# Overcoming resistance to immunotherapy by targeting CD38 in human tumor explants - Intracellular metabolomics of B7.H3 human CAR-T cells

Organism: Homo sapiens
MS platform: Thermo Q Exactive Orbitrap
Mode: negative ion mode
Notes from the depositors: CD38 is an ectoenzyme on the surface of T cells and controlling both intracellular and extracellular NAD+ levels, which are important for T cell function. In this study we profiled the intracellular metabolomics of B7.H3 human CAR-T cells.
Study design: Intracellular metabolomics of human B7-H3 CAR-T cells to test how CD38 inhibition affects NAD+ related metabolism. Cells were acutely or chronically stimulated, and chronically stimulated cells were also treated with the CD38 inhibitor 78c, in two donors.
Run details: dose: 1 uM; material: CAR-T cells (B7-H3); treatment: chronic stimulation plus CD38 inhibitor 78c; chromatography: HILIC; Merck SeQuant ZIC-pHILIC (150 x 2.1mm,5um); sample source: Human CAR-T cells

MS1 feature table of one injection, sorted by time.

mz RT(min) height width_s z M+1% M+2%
120.976 11.97 3.0e5 18 - - -
308.953 11.97 2.6e5 8 - - -
400.926 11.97 2.6e5 14 - - -
200.952 11.97 2.1e5 18 - - -
342.923 11.97 2.0e5 8 - - -
158.009 11.97 1.9e5 18 - - -
232.009 11.97 1.9e5 25 - - -
320.006 11.97 1.9e5 11 - - -
186.969 11.97 1.9e5 7 - - -
384.988 11.97 1.6e5 12 - - -
232.014 11.97 1.6e5 8 - - -
426.021 11.97 1.6e5 49 - - -
552.869 11.97 1.6e5 12 - - -
192.961 11.99 1.3e6 15 - - -
482.960 11.99 1.2e6 14 1 13 -
264.946 11.99 1.0e6 9 - - -
221.938 11.99 9.3e5 11 - - -
211.971 11.99 9.2e5 19 - - -
226.932 11.99 9.1e5 8 - - -
202.941 11.99 7.1e5 12 - - -
96.977 11.99 6.9e5 149 - - -
203.983 11.99 5.0e5 8 - - -
114.984 11.99 4.8e5 15 - - -
263.021 11.99 4.6e5 11 - - -
618.156 11.99 4.5e5 12 - - -
235.045 11.99 3.6e5 11 - - -
236.968 11.99 3.5e5 12 - - -
402.925 11.99 3.3e5 11 1 28 -
149.954 11.99 2.7e5 11 - - -
440.893 11.99 2.0e5 13 - - -
332.956 11.99 1.9e5 14 - - -
498.877 11.99 1.9e5 7 - - -
251.961 11.99 1.7e5 16 - - -
235.972 11.99 1.7e5 9 - - -
420.901 11.99 1.5e5 8 - - -
418.902 11.99 1.5e5 9 - - -
245.010 11.99 1.4e5 9 - - -
309.015 11.99 1.4e5 9 - - -
271.937 12.01 1.1e6 19 1 23 -
314.945 12.01 1.0e6 16 1 14 -
426.893 12.01 5.0e5 21 - - -
313.949 12.01 4.9e5 18 - - -
88.984 12.01 3.6e5 7 - - -
288.965 12.01 2.3e5 16 - - -
424.906 12.01 2.2e5 11 - - -
328.916 12.01 1.6e5 12 - - -
292.944 12.01 1.6e5 9 - - -
88.985 12.03 9.3e5 11 - - -
424.919 12.03 8.1e5 13 1 13 10
244.971 12.03 3.8e5 13 - - -
536.897 12.03 3.6e5 12 - - -
126.944 12.03 2.5e5 14 - - -
88.978 12.03 1.7e5 8 - - -
392.923 12.05 9.2e5 20 1 25 -
88.966 12.05 2.4e5 9 - - -
216.939 12.05 2.4e5 13 - - -
128.980 12.05 2.0e5 16 - - -
444.904 12.07 1.1e6 22 - - -
95.980 12.07 1.1e6 38 - - -
347.920 12.07 8.3e5 21 - - -
272.935 12.07 7.7e5 19 - - -
197.957 12.07 6.1e5 22 - - -
391.926 12.07 4.5e5 20 - - -
648.875 12.07 3.8e5 8 - - -
446.900 12.07 3.2e5 15 - - -
469.904 12.07 2.9e5 20 - - -
664.849 12.07 2.7e5 7 - - -
427.893 12.07 1.5e5 19 - - -
390.036 12.07 1.4e5 14 - - -
470.900 12.09 6.8e5 21 1 28 -
391.032 12.09 5.7e5 11 1 12 -
384.937 12.09 2.8e5 19 - - -
288.932 12.09 2.6e5 19 - - -
199.953 12.09 2.5e5 33 - - -
442.016 12.09 2.5e5 15 1 18 -
504.928 12.09 2.3e5 21 - - -
334.924 12.09 2.1e5 7 - - -
150.962 12.11 3.6e5 9 - - -
244.928 12.11 2.0e5 8 - - -
548.877 12.11 1.6e5 13 - - -
370.898 12.13 1.9e5 7 - - -
208.937 12.15 2.5e5 8 - - -
185.009 12.15 1.7e5 14 - - -
216.934 12.15 1.5e5 13 - - -
425.897 12.15 1.4e5 22 - - -
118.942 12.17 5.2e5 9 - - -
140.983 12.17 3.1e5 6 - - -
203.019 12.17 1.7e5 13 - - -
204.998 12.19 6.7e5 17 1 9 -
262.952 12.19 5.9e5 18 - - -
340.930 12.19 5.0e5 21 1 16 -
216.909 12.19 2.9e5 7 - - -
351.037 12.19 2.3e5 15 - - -
217.035 12.21 1.1e6 13 1 10 -
293.051 12.21 1.1e6 13 1 16 -
272.040 12.21 8.4e5 12 1 12 -
275.040 12.21 4.9e5 13 - - -
138.970 12.21 3.6e5 8 - - -
231.014 12.21 2.6e5 40 - - -
389.985 12.21 2.2e5 42 - - -
252.914 12.21 2.1e5 7 - - -
98.967 12.21 2.1e5 332 - - -
270.925 12.21 1.9e5 8 - - -
98.956 12.21 1.7e5 7 - - -
218.944 12.21 1.5e5 11 - - -
158.934 12.21 1.5e5 12 - - -
391.981 12.21 1.4e5 42 - - -
339.056 12.21 1.4e5 25 - - -
203.056 12.21 1.4e5 9 - - -
116.983 12.23 1.0e6 11 - - -
99.009 12.23 4.9e5 13 - - -
338.988 12.23 3.6e5 17 - - -
85.029 12.25 2.6e5 19 - - -
371.974 12.27 1.3e6 13 - - -
450.947 12.27 6.9e5 13 1 20 13
191.010 12.27 3.0e5 13 - - -
251.469 12.27 1.8e5 14 - - -
449.951 12.27 1.6e5 15 - - -
318.046 12.29 1.9e5 27 - - -
94.993 12.29 1.5e5 12 - - -
293.996 12.31 1.0e6 13 - - -
481.976 12.31 5.4e5 13 1 12 -
115.003 12.31 3.2e5 33 - - -
242.961 12.31 2.8e5 276 - - -
87.009 12.33 7.8e5 32 - - -
387.057 12.33 7.2e5 18 1 18 -
233.030 12.33 5.7e5 30 1 8 -
170.993 12.35 8.5e5 15 1 8 -
164.056 12.35 2.5e5 44 - - -
306.046 12.35 1.4e5 13 - - -
216.981 12.37 2.2e5 13 - - -
309.046 12.37 1.6e5 26 - - -
205.035 12.37 1.6e5 20 - - -
127.003 12.39 7.0e5 19 - - -
280.977 12.39 4.3e5 21 - - -
429.067 12.39 2.0e5 20 - - -
207.014 12.41 1.2e6 14 1 8 -
163.024 12.41 1.0e6 15 1 6 -
309.991 12.41 2.8e5 12 - - -
310.988 12.43 1.1e6 12 1 7 -
177.004 12.43 1.0e6 21 - - -
388.965 12.43 7.8e5 12 1 15 -
387.969 12.43 2.3e5 11 - - -
343.030 12.43 1.8e5 21 - - -
466.943 12.43 1.6e5 13 - - -
361.052 12.45 2.9e5 13 - - -
358.955 12.47 4.1e5 23 - - -
289.067 12.47 1.7e5 13 - - -
365.036 12.49 7.6e5 12 1 13 -
277.056 12.49 6.7e5 14 1 10 -
215.019 12.49 2.9e5 26 - - -
229.035 12.49 2.4e5 19 - - -
360.068 12.49 2.1e5 12 - - -
391.051 12.49 2.0e5 31 - - -
468.958 12.49 1.8e5 42 - - -
227.019 12.49 1.7e5 32 - - -
381.048 12.50 7.1e5 14 1 15 -
337.041 12.50 4.9e5 14 1 11 -
145.014 12.50 4.7e5 23 - - -
199.024 12.50 2.3e5 18 - - -
277.020 12.50 1.8e5 20 - - -
449.057 12.50 1.5e5 24 - - -
161.009 12.52 2.9e5 43 - - -
453.088 12.52 2.9e5 42 - - -
169.014 12.52 2.9e5 19 - - -
307.030 12.52 2.2e5 29 - - -
380.052 12.52 2.1e5 11 - - -
201.040 12.52 2.1e5 34 - - -
380.905 12.52 2.0e5 264 - - -
259.920 12.52 1.9e5 267 - - -
141.019 12.52 1.8e5 40 - - -
421.062 12.52 1.5e5 31 - - -
181.014 12.54 3.7e5 14 - - -
142.998 12.54 3.1e5 47 - - -
245.030 12.54 2.0e5 24 - - -
247.045 12.54 2.0e5 29 - - -
382.062 12.56 4.3e5 13 1 15 -
335.062 12.58 4.1e5 48 - - -
363.037 12.58 2.7e5 19 - - -
258.920 12.60 9.8e5 269 - - -
197.009 12.60 1.8e5 18 - - -
272.883 12.62 6.7e5 34 - - -
331.030 12.62 6.7e5 25 1 14 -
124.988 12.62 2.5e5 17 - - -
206.030 12.62 2.3e5 15 - - -
103.999 12.62 1.7e5 57 - - -
493.063 12.62 1.6e5 14 - - -
273.882 12.62 1.5e5 35 - - -
247.009 12.64 2.9e5 14 - - -
349.041 12.64 2.7e5 20 1 18 -
135.945 12.64 2.6e5 32 - - -
170.997 12.64 1.9e5 33 - - -
360.057 12.64 1.5e5 14 - - -
377.036 12.64 1.5e5 25 - - -
350.860 12.64 1.4e5 37 1 27 -
358.041 12.66 4.5e5 14 1 14 -
208.934 12.66 2.5e5 30 - - -
263.040 12.66 2.3e5 23 - - -
303.035 12.70 2.5e5 29 - - -
195.905 12.70 2.2e5 33 - - -
